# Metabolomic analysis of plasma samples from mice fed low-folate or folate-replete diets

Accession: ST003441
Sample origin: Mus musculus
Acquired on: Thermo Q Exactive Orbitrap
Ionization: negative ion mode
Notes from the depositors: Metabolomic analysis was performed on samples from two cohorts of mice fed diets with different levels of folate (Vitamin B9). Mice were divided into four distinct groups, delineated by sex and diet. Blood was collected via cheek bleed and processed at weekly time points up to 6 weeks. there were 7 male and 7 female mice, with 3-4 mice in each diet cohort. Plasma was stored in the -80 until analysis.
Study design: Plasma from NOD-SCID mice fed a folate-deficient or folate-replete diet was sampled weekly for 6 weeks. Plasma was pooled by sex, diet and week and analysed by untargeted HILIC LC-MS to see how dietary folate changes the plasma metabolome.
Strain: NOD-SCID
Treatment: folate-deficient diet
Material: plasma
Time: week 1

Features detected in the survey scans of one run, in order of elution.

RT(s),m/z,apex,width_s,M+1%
458,221.183,3.9e4,69,-
459,870.120,1.3e5,6,-
459,333.013,7.6e4,12,-
459,156.067,5.2e4,70,-
461,966.578,3.0e5,19,-
461,870.020,1.1e5,25,-
461,98.398,6.7e4,31,-
461,372.095,5.8e4,17,-
461,889.577,4.2e4,73,-
462,218.023,1.1e5,18,-
462,966.133,1.0e5,17,254
462,349.151,8.5e4,18,-
462,729.345,7.4e4,44,-
462,937.634,5.8e4,14,65
462,362.019,5.3e4,12,-
462,586.181,4.8e4,8,-
462,392.147,4.1e4,9,-
462,228.050,3.7e4,18,-
462,192.099,3.6e4,9,-
463,287.125,4.2e5,18,11
463,189.091,3.2e5,14,-
463,168.078,3.1e5,13,7
463,966.690,2.9e5,25,-
463,399.098,1.7e5,13,26
463,869.920,1.6e5,15,-
463,217.120,1.4e5,11,-
463,405.105,1.3e5,13,24
463,409.125,1.2e5,12,-
463,302.056,7.9e4,14,-
463,341.162,6.7e4,13,-
463,790.835,4.9e4,11,-
463,596.208,4.8e4,7,-
463,965.668,4.8e4,14,-
463,274.130,4.6e4,24,-
463,365.060,4.3e4,14,-
463,389.169,4.1e4,11,-
463,939.648,4.0e4,9,-
463,210.932,3.6e4,53,-
463,361.141,3.4e4,5,-
464,142.999,2.4e5,21,-
464,269.115,2.1e5,18,14
464,795.242,1.7e5,13,48
464,966.912,1.6e5,14,-
464,403.178,1.2e5,12,-
464,119.050,1.1e5,13,-
464,861.557,1.0e5,66,59
464,869.519,1.0e5,12,-
464,859.540,9.6e4,71,49
464,269.000,8.8e4,12,-
464,172.071,7.2e4,13,-
464,342.168,7.0e4,27,-
464,271.094,7.0e4,17,-
464,302.137,6.6e4,13,-
464,833.524,6.3e4,48,-
464,274.112,5.4e4,18,-
464,364.111,3.6e4,11,-
464,98.510,3.3e4,72,-
465,212.076,2.6e5,17,-
465,163.040,2.2e5,15,-
465,119.035,2.0e5,17,-
465,401.183,1.7e5,14,-
465,869.619,1.4e5,7,-
465,180.061,1.3e5,15,-
465,308.082,1.3e5,20,-
465,415.133,1.0e5,13,-
465,356.029,8.2e4,15,-
465,594.213,7.8e4,12,-
465,604.239,5.7e4,9,-
465,253.020,5.5e4,14,-
465,805.268,4.8e4,14,-
465,180.130,4.1e4,12,-
465,207.997,4.1e4,9,-
465,396.866,3.9e4,18,-
465,270.998,3.4e4,15,-
465,342.044,3.3e4,11,-
467,364.060,4.2e5,15,-
467,208.994,1.6e5,12,-
467,286.971,1.4e5,12,-
467,869.720,1.3e5,27,72
467,289.105,1.0e5,24,-
467,227.104,7.0e4,41,-
467,432.010,6.3e4,14,-
467,421.080,5.2e4,14,-
467,185.082,5.1e4,83,-
467,304.982,5.0e4,12,-
467,155.002,4.9e4,13,-
467,414.000,4.4e4,14,-
467,413.138,4.3e4,20,-
467,330.998,4.2e4,15,-
467,285.975,4.0e4,11,-
467,135.045,4.0e4,84,-
467,233.925,3.9e4,54,-
467,431.107,3.6e4,7,-
467,335.903,3.5e4,85,-
468,966.244,1.3e5,18,-
468,252.069,5.5e4,18,-
469,212.024,3.9e5,14,-
469,306.077,4.5e4,62,-
469,112.052,3.3e4,36,-
470,324.073,1.4e5,19,-
